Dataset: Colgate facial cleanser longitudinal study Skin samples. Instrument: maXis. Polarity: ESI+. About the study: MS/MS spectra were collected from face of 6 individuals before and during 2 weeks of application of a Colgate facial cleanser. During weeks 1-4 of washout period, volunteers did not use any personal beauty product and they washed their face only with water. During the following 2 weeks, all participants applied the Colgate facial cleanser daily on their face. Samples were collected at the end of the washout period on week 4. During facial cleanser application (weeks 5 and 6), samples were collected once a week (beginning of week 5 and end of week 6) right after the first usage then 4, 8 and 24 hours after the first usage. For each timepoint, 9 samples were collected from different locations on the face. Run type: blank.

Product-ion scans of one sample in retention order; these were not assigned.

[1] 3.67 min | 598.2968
<pre>
598.3021;81
596.3455;53
595.3536;41
263.1620;28
211.0984;89
193.0884;27
184.0742;88
181.0505;28
167.0666;100
137.0580;31
</pre>

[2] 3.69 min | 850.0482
<pre>
850.0506;32
808.9987;18
808.0010;100
675.9833;11
543.9556;7
451.2694;6
407.2024;13
387.1419;6
191.0713;6
167.0707;8
</pre>

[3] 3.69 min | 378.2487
<pre>
359.2123;74
359.1909;100
301.1798;88
277.1853;85
245.1246;80
220.1444;75
216.1307;73
199.1553;99
173.0788;84
143.1068;89
</pre>

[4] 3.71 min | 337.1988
<pre>
337.1989;100
335.2185;7
335.1812;8
319.1944;4
223.1339;4
216.1187;4
157.0992;4
145.0870;4
121.0675;4
119.0890;4
</pre>

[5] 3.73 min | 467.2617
<pre>
467.2605;100
465.2956;8
465.2454;46
433.2571;10
407.1983;9
351.1762;8
325.1657;9
321.1956;8
285.1124;8
175.0460;8
</pre>

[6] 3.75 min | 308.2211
<pre>
308.2171;100
290.2068;29
223.1413;25
207.1568;22
205.1242;22
165.0604;26
153.0961;23
151.0756;47
109.0663;20
99.0428;18
</pre>

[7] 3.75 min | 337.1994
<pre>
337.2004;100
335.2180;28
335.1824;71
307.1506;11
280.1578;15
237.1084;22
231.0973;10
181.1199;10
171.1118;11
93.0657;12
</pre>

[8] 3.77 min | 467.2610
<pre>
467.2614;100
465.2501;58
465.2117;33
449.2768;16
413.2166;18
352.2011;18
349.2017;22
331.1271;16
233.0840;16
189.1216;18
</pre>

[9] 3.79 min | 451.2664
<pre>
451.2681;100
449.2520;13
449.2152;6
393.2273;5
365.2265;5
335.1535;7
309.1630;6
249.1450;8
247.1265;6
191.1078;5
</pre>

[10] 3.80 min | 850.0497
<pre>
850.0458;46
808.9929;21
807.9930;100
675.9828;12
655.9810;9
523.9561;9
323.1950;7
245.9376;9
223.1075;7
179.0741;7
</pre>

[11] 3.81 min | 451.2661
<pre>
451.2654;100
449.2583;29
449.2038;7
336.1856;5
335.1787;6
235.1283;6
219.1033;5
191.1017;6
167.0751;6
93.0754;5
</pre>

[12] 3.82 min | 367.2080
<pre>
365.1911;100
365.1508;24
350.2437;13
337.1191;12
250.1112;12
247.0926;12
207.0943;15
167.0686;13
161.1279;12
93.0712;12
</pre>

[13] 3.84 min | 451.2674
<pre>
451.2649;100
449.2498;43
431.2262;10
393.2230;7
335.1760;8
326.1675;10
309.1549;8
183.0996;12
139.0769;7
116.0229;7
</pre>

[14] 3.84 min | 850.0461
<pre>
850.0446;25
808.9886;17
808.0039;100
675.9740;20
583.9908;12
436.2395;11
385.1317;9
227.9340;15
207.0665;8
191.0693;10
</pre>

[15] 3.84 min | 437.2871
<pre>
437.2887;100
435.2709;21
435.2368;28
335.2313;4
297.1494;5
231.0683;7
209.0755;4
167.0743;4
165.0562;4
137.0641;4
</pre>

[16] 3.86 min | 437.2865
<pre>
437.2867;100
435.2615;15
435.2372;15
421.2250;3
419.2904;4
418.2709;3
335.1826;3
275.0984;3
251.1217;4
168.1046;3
</pre>

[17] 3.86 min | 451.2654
<pre>
451.2668;100
449.2549;29
449.2166;11
433.2708;9
433.2462;7
391.2154;7
335.1844;9
251.1669;9
201.1150;8
177.0934;7
</pre>

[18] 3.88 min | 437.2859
<pre>
437.2864;100
435.2439;16
420.2365;4
419.2791;4
225.2350;3
211.0732;3
207.1173;4
163.0759;3
148.0787;4
85.0664;4
</pre>

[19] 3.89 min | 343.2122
<pre>
327.2293;27
309.1948;56
273.1725;24
220.0901;23
209.1518;23
173.1455;24
164.0786;33
163.0778;100
147.0638;24
125.0954;40
</pre>

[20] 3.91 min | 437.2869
<pre>
437.2887;100
435.2685;34
435.2341;15
421.2518;7
421.2119;5
419.2384;4
295.0876;5
251.1602;10
250.1551;4
239.1102;4
</pre>

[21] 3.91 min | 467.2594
<pre>
467.2641;82
465.2462;100
409.2222;13
301.1964;13
265.1390;13
251.1652;21
251.1271;34
187.0794;16
184.0761;13
183.0950;22
</pre>

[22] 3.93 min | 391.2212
<pre>
389.1861;90
374.2309;48
373.2267;99
355.2118;46
245.1406;100
231.1184;79
219.1437;36
167.0674;43
129.0890;30
97.0986;32
</pre>

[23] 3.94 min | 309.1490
<pre>
291.1942;89
235.0732;100
232.1353;68
223.0882;74
216.1180;62
211.0725;83
185.0992;61
162.0623;87
99.0452;94
97.1002;64
</pre>

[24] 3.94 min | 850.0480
<pre>
850.0443;38
809.0021;14
807.9991;100
675.9946;8
563.9660;9
543.9553;8
411.9485;8
299.9270;12
227.9271;8
167.0719;12
</pre>

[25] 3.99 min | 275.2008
<pre>
275.2025;100
242.1859;9
241.1768;11
184.0700;9
169.0111;9
161.0973;16
131.0877;11
107.0842;17
105.0692;16
99.9873;16
</pre>

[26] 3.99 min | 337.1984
<pre>
337.1992;100
335.2160;8
335.1820;28
335.1360;4
319.1915;6
241.1101;4
221.1371;4
167.1079;4
114.1014;4
107.0711;4
</pre>

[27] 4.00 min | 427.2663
<pre>
427.2643;100
425.2477;8
324.1370;12
275.1324;7
185.1307;8
177.0950;9
177.0522;10
153.0923;7
107.0861;13
93.0685;11
</pre>

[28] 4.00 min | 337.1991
<pre>
337.1988;100
335.2066;4
335.1758;10
319.1931;5
235.1642;4
215.1427;4
209.1171;4
165.0859;4
99.0453;4
95.0517;5
</pre>

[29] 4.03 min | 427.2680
<pre>
427.2653;100
409.2572;28
393.2325;21
392.2568;21
373.2429;22
211.1338;23
153.0908;23
111.0822;24
109.0631;30
93.0712;22
</pre>

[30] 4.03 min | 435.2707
<pre>
435.2708;100
433.2564;20
419.1980;6
399.2913;5
382.2449;5
377.2223;11
259.1615;5
235.0909;5
199.1422;5
194.1250;5
</pre>

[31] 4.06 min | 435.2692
<pre>
435.2712;100
433.2453;7
417.2557;7
399.2578;4
335.1802;5
251.1264;4
245.1379;6
231.1212;7
213.1127;4
189.1080;4
</pre>

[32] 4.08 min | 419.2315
<pre>
419.2370;100
401.2143;79
383.2017;20
263.1297;22
263.0915;21
245.1362;35
231.1259;61
227.1315;36
171.1116;20
167.0671;22
</pre>

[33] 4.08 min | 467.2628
<pre>
467.2613;100
465.2779;33
465.2432;56
359.2202;11
307.1634;11
251.1205;23
233.1189;17
207.1013;13
183.1011;11
99.0447;23
</pre>

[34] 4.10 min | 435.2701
<pre>
435.2703;100
433.2544;20
433.2267;10
401.2201;7
399.2443;4
280.0980;4
235.1310;5
231.1308;7
167.1040;4
153.0486;5
</pre>

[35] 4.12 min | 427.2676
<pre>
395.2654;69
377.2598;48
295.1879;74
267.1186;48
262.0650;49
251.2038;48
227.1269;66
225.1114;71
207.1319;100
175.1269;46
</pre>

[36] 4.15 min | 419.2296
<pre>
417.2210;50
417.1499;37
402.2195;34
401.2207;100
261.1070;68
231.1162;33
225.0763;43
191.0697;97
167.0710;82
165.0939;49
</pre>

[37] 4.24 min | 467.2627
<pre>
465.2464;100
423.2371;27
333.2019;27
286.2338;27
277.1804;29
225.1061;37
224.1231;28
209.1104;36
209.0626;25
125.0948;36
</pre>

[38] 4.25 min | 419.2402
<pre>
419.2450;100
417.2273;37
417.1890;26
381.2009;16
375.2228;17
367.2520;19
359.2480;21
237.0669;16
191.0697;27
181.0519;22
</pre>

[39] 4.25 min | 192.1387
<pre>
192.1358;100
181.9795;19
161.0646;39
151.9503;12
149.1297;9
135.1141;19
121.0984;9
</pre>

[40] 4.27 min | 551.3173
<pre>
551.3198;100
549.3014;80
516.3362;14
455.3150;16
335.1827;32
265.1451;15
207.1005;14
191.1399;15
184.0749;29
167.0686;16
</pre>

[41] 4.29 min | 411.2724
<pre>
409.2683;31
409.2206;100
395.2404;39
231.1353;42
209.1553;41
195.1055;41
147.1178;45
143.1036;63
127.1150;32
125.0965;53
</pre>

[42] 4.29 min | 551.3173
<pre>
551.3175;82
549.3740;23
549.3011;100
548.2872;16
477.2404;16
435.2547;16
351.1793;15
335.1789;15
323.1852;20
184.0732;17
</pre>

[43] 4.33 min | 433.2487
<pre>
433.2514;68
431.2327;11
416.2335;27
415.2321;35
397.2200;18
245.1365;100
227.1260;72
210.0896;10
189.1148;29
183.1369;11
</pre>

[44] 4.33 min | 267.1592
<pre>
267.1554;100
249.1428;10
231.2082;9
213.1687;8
204.1450;8
183.0363;9
149.0938;7
117.0681;7
111.1158;8
85.0647;8
</pre>

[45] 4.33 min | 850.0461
<pre>
850.0490;52
808.9996;11
808.0016;100
675.9814;13
472.9604;10
455.2350;7
453.2790;7
207.0654;11
191.0702;12
177.0517;9
</pre>

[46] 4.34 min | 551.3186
<pre>
549.3029;100
549.2552;38
548.2807;24
377.1833;27
291.1452;29
274.1832;25
184.0742;34
171.0630;27
165.0849;25
133.1027;28
</pre>

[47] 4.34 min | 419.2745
<pre>
419.2746;100
417.2625;33
417.2441;35
227.1306;16
209.0823;18
181.1195;16
181.0490;28
171.1008;14
167.0677;25
145.0668;15
</pre>

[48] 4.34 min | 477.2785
<pre>
477.2827;100
475.2974;22
475.2567;35
460.2739;14
459.2618;19
265.1437;11
245.1153;10
234.1208;10
209.0877;12
165.0890;9
</pre>

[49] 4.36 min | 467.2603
<pre>
467.2568;100
465.2498;64
435.2721;35
431.2877;29
431.1954;29
283.1553;42
249.1116;32
208.0962;37
178.1312;45
99.0456;50
</pre>

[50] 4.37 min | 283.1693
<pre>
283.1660;100
265.2530;7
262.1356;7
223.2085;8
221.1159;8
189.1246;26
125.0896;9
107.0487;44
99.0791;8
82.0696;6
</pre>

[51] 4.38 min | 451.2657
<pre>
451.2636;94
449.2517;100
415.2366;22
335.2072;14
291.1536;14
249.1443;14
235.0885;15
227.1284;29
225.1088;14
183.1003;16
</pre>

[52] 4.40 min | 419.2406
<pre>
419.2378;100
417.2524;17
385.1461;11
357.1822;12
227.1312;18
216.1564;12
208.1569;12
175.1175;12
167.0749;23
116.0779;14
</pre>

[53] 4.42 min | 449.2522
<pre>
449.2566;100
447.2301;59
287.0316;11
245.1592;17
227.1224;11
202.0898;15
191.1054;14
139.0771;12
127.1143;13
123.0834;12
</pre>

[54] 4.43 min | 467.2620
<pre>
467.2662;100
465.2624;39
267.1594;28
195.1008;17
193.1167;20
191.1077;17
183.0962;22
123.1134;23
121.0633;22
99.0426;31
</pre>

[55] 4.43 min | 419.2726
<pre>
419.2726;93
417.2597;100
417.1526;37
401.2674;57
359.2265;34
335.2216;31
227.1248;43
195.1352;32
167.0666;44
138.0667;30
</pre>

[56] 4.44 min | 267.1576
<pre>
267.1590;100
252.1231;9
251.2503;9
249.1439;22
235.0824;10
224.1357;13
208.0901;12
173.0952;11
153.0603;10
145.1004;11
</pre>

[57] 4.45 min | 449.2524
<pre>
449.2517;100
447.2664;31
447.2353;35
351.2173;12
335.1787;11
309.1697;11
251.1261;10
249.1451;17
221.1552;10
193.1247;22
</pre>

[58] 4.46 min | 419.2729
<pre>
419.2740;100
417.2505;56
386.2291;16
385.2209;15
359.2200;32
257.1808;17
181.0417;22
168.0746;15
167.0735;16
164.0879;20
</pre>

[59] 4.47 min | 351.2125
<pre>
349.2259;100
334.1960;53
174.1016;52
163.1114;59
156.1087;64
133.0828;53
125.0957;55
125.0657;57
99.0490;71
97.0618;51
</pre>

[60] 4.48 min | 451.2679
<pre>
451.2689;100
449.2456;45
417.2710;12
335.1869;9
249.1461;9
207.0842;10
183.1011;12
137.0598;18
121.0978;18
111.0802;11
</pre>

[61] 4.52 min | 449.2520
<pre>
449.2453;100
447.2673;17
447.2292;22
433.2551;16
351.2146;24
247.1321;19
241.1447;20
227.1229;20
120.0867;17
101.0544;15
</pre>

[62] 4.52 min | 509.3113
<pre>
509.3122;100
507.2974;25
507.2519;21
493.2789;16
492.2990;16
475.2707;17
463.2547;15
435.2757;16
281.1803;17
231.1335;16
</pre>

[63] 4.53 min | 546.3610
<pre>
511.2599;67
491.2906;65
387.1993;67
249.1061;100
217.1581;65
193.1655;69
162.1301;67
143.0750;80
137.0565;84
105.0687;64
</pre>

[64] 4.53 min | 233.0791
<pre>
233.0806;100
215.0161;11
202.0565;5
182.9945;7
175.1505;6
175.0279;10
173.0847;9
149.9559;8
</pre>

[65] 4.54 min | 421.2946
<pre>
421.2911;100
419.2694;22
419.2472;20
419.1920;5
403.2809;5
401.2572;3
199.1523;3
195.0865;4
109.0677;4
95.0853;3
</pre>

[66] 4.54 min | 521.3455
<pre>
521.3430;100
519.3276;48
519.2903;32
519.2445;10
518.3029;11
503.3269;14
501.3116;11
425.2816;11
245.1354;9
179.1551;9
</pre>

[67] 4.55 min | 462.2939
<pre>
460.3345;64
424.3503;71
329.2141;55
272.1542;55
233.0824;77
207.0647;74
203.1035;56
156.0668;69
145.1030;54
125.0948;100
</pre>

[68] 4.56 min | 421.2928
<pre>
421.2914;100
419.2769;14
419.2159;4
403.2856;8
361.1922;3
343.1447;4
267.1859;3
231.1379;5
139.0816;4
125.0600;3
</pre>

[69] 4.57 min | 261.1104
<pre>
261.1118;100
243.1334;3
220.0858;8
215.0309;4
177.1656;11
141.0864;11
86.9751;7
</pre>

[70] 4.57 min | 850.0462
<pre>
850.0485;47
808.9989;28
807.9998;100
675.9863;8
563.9654;7
495.3087;7
439.2346;7
377.2418;6
369.1292;14
299.9255;7
</pre>

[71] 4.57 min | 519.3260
<pre>
519.3288;100
517.2997;34
517.2302;11
499.2455;12
456.3019;9
441.2084;12
363.2099;13
267.1527;12
207.0934;11
93.0686;15
</pre>

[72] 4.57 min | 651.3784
<pre>
649.3470;100
617.3576;48
443.2320;52
382.1810;49
367.2383;54
336.1886;47
235.1177;51
203.1006;44
195.1212;45
158.0826;45
</pre>

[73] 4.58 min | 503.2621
<pre>
503.2647;62
501.3145;97
501.2541;82
313.1945;62
291.1967;100
251.1242;65
237.1236;68
233.0749;72
181.0901;68
95.0806;85
</pre>

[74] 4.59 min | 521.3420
<pre>
521.3458;100
519.3265;68
518.3159;12
405.2286;11
377.2293;13
289.1745;13
235.1401;14
181.0877;13
181.0505;11
95.0109;12
</pre>

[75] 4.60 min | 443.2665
<pre>
441.2458;95
427.2057;54
425.2551;100
283.1552;71
233.0784;87
217.1379;44
185.1148;45
163.0002;46
143.1067;63
95.0840;48
</pre>

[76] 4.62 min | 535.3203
<pre>
535.3233;100
533.3058;60
519.3223;16
518.3350;15
515.2929;22
483.3057;13
417.2248;15
335.1755;15
307.1551;20
261.1454;15
</pre>

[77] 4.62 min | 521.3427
<pre>
521.3439;100
519.3237;64
503.3356;12
501.3265;9
385.1279;9
333.1718;9
289.1278;8
235.1147;7
221.1109;7
133.1063;8
</pre>

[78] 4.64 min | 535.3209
<pre>
535.3209;100
533.3070;45
532.3091;11
517.3117;15
419.2431;13
349.1920;14
335.1909;14
319.1603;14
251.1245;16
227.1653;11
</pre>

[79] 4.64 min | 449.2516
<pre>
449.2502;100
447.2724;29
447.2346;36
433.2952;16
413.2677;14
247.1662;14
241.1450;15
191.1480;13
167.0693;19
132.1013;14
</pre>

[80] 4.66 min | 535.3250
<pre>
535.3238;94
533.3132;100
477.2816;19
419.2440;26
393.2224;23
309.1761;13
267.1574;13
231.1188;12
193.1199;13
125.0962;10
</pre>

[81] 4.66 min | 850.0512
<pre>
815.3663;10
808.9935;26
807.9975;100
675.9733;9
563.9620;9
543.9614;9
451.9663;10
359.9429;12
317.9394;9
248.9161;10
</pre>

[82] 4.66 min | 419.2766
<pre>
419.2744;100
417.2563;18
402.2714;14
399.2372;32
383.2563;10
359.2305;8
245.1398;9
233.1085;11
227.1351;10
177.0637;7
</pre>

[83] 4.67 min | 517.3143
<pre>
517.3088;100
515.2713;49
501.3065;35
483.3065;23
347.1842;24
303.1611;26
295.1810;24
289.1800;25
125.0989;23
121.1042;29
</pre>

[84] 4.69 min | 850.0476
<pre>
850.0437;32
847.4943;10
809.0105;15
807.9998;100
675.9929;14
563.9702;11
451.9540;10
297.9266;7
247.9321;8
209.0829;14
</pre>

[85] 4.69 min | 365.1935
<pre>
365.1939;100
363.2490;49
363.2177;46
349.2373;46
347.2169;43
307.1583;41
247.2126;39
183.0973;81
181.1223;38
167.0749;60
</pre>

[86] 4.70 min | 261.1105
<pre>
261.1068;100
243.1341;11
237.1053;17
227.1272;10
184.0986;17
163.1107;12
161.1367;13
144.1045;4
127.0714;9
</pre>

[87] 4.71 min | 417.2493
<pre>
415.2344;38
415.1988;30
400.2367;34
399.2445;29
287.1207;23
227.1263;100
183.0419;24
155.1079;27
139.1122;26
139.0803;25
</pre>

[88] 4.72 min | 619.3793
<pre>
619.3810;100
617.3586;88
484.2715;17
393.9769;20
309.1646;19
293.1763;26
273.1461;18
251.1223;23
245.1421;21
227.1267;40
</pre>

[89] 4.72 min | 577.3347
<pre>
577.3301;100
575.3208;52
543.2888;20
435.2654;26
379.2162;22
267.1578;22
251.1707;23
235.0921;24
165.1295;22
144.1105;29
</pre>

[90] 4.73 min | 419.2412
<pre>
419.2385;100
417.2570;19
417.1582;11
403.2830;14
400.2407;13
365.2309;9
359.2262;10
209.0816;10
183.0989;8
149.0250;10
</pre>

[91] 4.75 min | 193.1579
<pre>
193.1605;100
175.1460;28
174.1338;18
162.0608;19
135.8298;5
135.1134;35
106.0682;8
</pre>

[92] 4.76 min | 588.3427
<pre>
586.3632;54
586.2856;43
571.3328;48
401.2249;42
400.2349;100
289.1414;48
251.1117;43
227.1460;55
183.0965;42
180.0756;41
</pre>

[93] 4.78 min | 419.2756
<pre>
417.2641;100
417.2272;92
347.1845;45
317.2134;43
247.0956;36
234.1187;36
183.1006;59
153.0504;39
145.1039;35
123.0361;37
</pre>

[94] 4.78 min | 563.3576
<pre>
563.3513;100
561.3365;42
545.3246;9
415.2333;10
335.1788;9
293.1317;9
267.1540;8
219.1003;9
217.1600;8
95.0884;8
</pre>

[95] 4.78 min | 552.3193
<pre>
550.3799;64
550.2964;76
549.3760;92
549.3080;100
309.1708;52
291.1579;35
251.1232;67
233.1109;40
173.0966;57
151.1123;38
</pre>

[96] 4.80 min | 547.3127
<pre>
545.3331;67
530.2973;36
529.3535;38
388.2409;34
387.2350;59
369.2217;50
341.1988;45
227.1290;100
171.0978;46
85.0695;33
</pre>

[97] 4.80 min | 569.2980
<pre>
569.2958;100
567.3186;52
566.3846;18
454.2551;15
303.1889;17
303.1547;14
225.1139;15
183.0953;16
167.1051;14
99.0469;17
</pre>

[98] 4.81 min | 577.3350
<pre>
577.3359;100
575.3569;56
575.3205;34
574.3536;20
520.2918;17
475.2617;20
445.2615;16
419.2481;17
335.1782;18
170.1135;19
</pre>

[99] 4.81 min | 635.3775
<pre>
635.3845;100
633.3531;61
581.3301;18
519.3011;28
477.2753;15
433.2560;19
420.2452;14
419.2354;15
405.1976;13
308.1696;13
</pre>

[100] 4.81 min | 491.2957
<pre>
491.2948;100
489.2788;87
311.2201;18
291.2111;18
251.1667;20
209.1124;17
183.1037;20
175.1143;24
165.0864;22
155.1057;19
</pre>

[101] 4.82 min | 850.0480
<pre>
850.0437;52
847.4707;7
809.0060;29
808.0084;100
675.9742;12
471.9542;9
452.9543;9
359.9486;8
261.0385;8
177.0910;9
</pre>

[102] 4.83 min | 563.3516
<pre>
563.3509;100
561.3409;53
560.3248;10
447.2717;10
359.2212;10
333.2041;11
267.1533;9
200.1167;9
161.1012;14
125.0963;12
</pre>

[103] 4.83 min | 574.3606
<pre>
571.3491;91
555.2693;72
539.3165;83
399.2079;68
397.2308;65
253.1454;74
245.1400;100
227.1237;71
195.1006;96
126.1011;63
</pre>

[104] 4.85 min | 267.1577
<pre>
267.1552;100
252.0312;10
249.1415;11
225.1080;12
195.1214;7
193.0998;11
163.0724;7
149.0996;8
113.0985;11
93.0675;18
</pre>

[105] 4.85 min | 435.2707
<pre>
435.2708;100
433.2558;75
433.2152;11
417.2690;11
403.2422;9
291.1633;10
277.1781;9
251.1233;9
123.1137;7
99.0442;10
</pre>

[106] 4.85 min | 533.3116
<pre>
531.2971;100
531.2521;51
517.3291;47
515.3160;70
388.2458;46
387.2437;73
355.2068;82
291.1552;51
249.1435;67
199.1342;47
</pre>

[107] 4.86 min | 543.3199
<pre>
543.3217;74
541.2986;100
525.3040;49
471.3487;43
335.2209;49
249.0052;47
209.1565;46
183.1002;94
83.0516;50
78.9621;45
</pre>

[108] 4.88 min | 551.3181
<pre>
551.3193;100
549.3816;43
549.3042;69
518.3160;18
367.2053;17
279.1592;18
231.1362;19
227.1273;37
191.1022;19
109.1028;19
</pre>

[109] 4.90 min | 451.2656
<pre>
451.2662;100
449.2521;59
435.3162;14
417.2653;16
379.2561;13
369.2551;13
340.1846;16
191.1049;16
133.1071;16
123.0814;21
</pre>

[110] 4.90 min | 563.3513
<pre>
563.3505;100
561.3265;62
543.3266;13
529.3354;10
487.2796;12
383.2934;10
351.2243;10
335.1822;11
267.1563;15
206.0903;12
</pre>

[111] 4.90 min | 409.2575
<pre>
409.2534;100
407.2370;89
331.2284;35
293.2090;38
265.1899;45
251.1302;36
201.1240;43
183.1307;49
181.1254;35
111.0755;39
</pre>

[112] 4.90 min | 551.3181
<pre>
551.3228;100
549.3775;63
549.3032;82
535.3271;22
447.1692;23
319.2304;25
184.0734;37
145.1049;23
124.0842;34
115.9582;49
</pre>

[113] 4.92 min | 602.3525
<pre>
602.3586;90
584.3406;36
414.2529;96
387.2401;64
307.1915;28
279.2068;27
245.1370;40
227.1285;49
188.1235;26
170.1168;100
</pre>

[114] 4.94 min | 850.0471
<pre>
850.0363;18
847.5103;8
846.5291;6
809.0045;19
808.0006;100
676.0023;18
563.9543;7
543.9756;8
245.9384;13
177.1258;7
</pre>

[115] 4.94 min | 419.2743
<pre>
419.2728;100
417.2600;29
417.2241;27
401.2682;27
399.2364;21
301.1488;11
275.2033;12
235.2181;13
233.1109;11
229.1368;16
</pre>

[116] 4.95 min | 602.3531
<pre>
599.3322;69
585.3351;47
584.3351;66
569.2936;52
415.2460;57
413.2138;43
289.1764;45
265.1378;71
243.1465;44
170.1148;100
</pre>

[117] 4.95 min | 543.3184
<pre>
543.3229;100
541.3080;28
541.2712;31
524.3693;27
337.1543;30
228.1234;37
169.1252;30
143.1058;35
106.0728;30
101.0612;29
</pre>

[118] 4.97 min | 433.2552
<pre>
433.2531;100
431.2377;28
417.2617;12
399.2762;11
347.1077;9
345.2053;10
233.1118;11
184.0777;11
161.0642;10
155.1009;9
</pre>
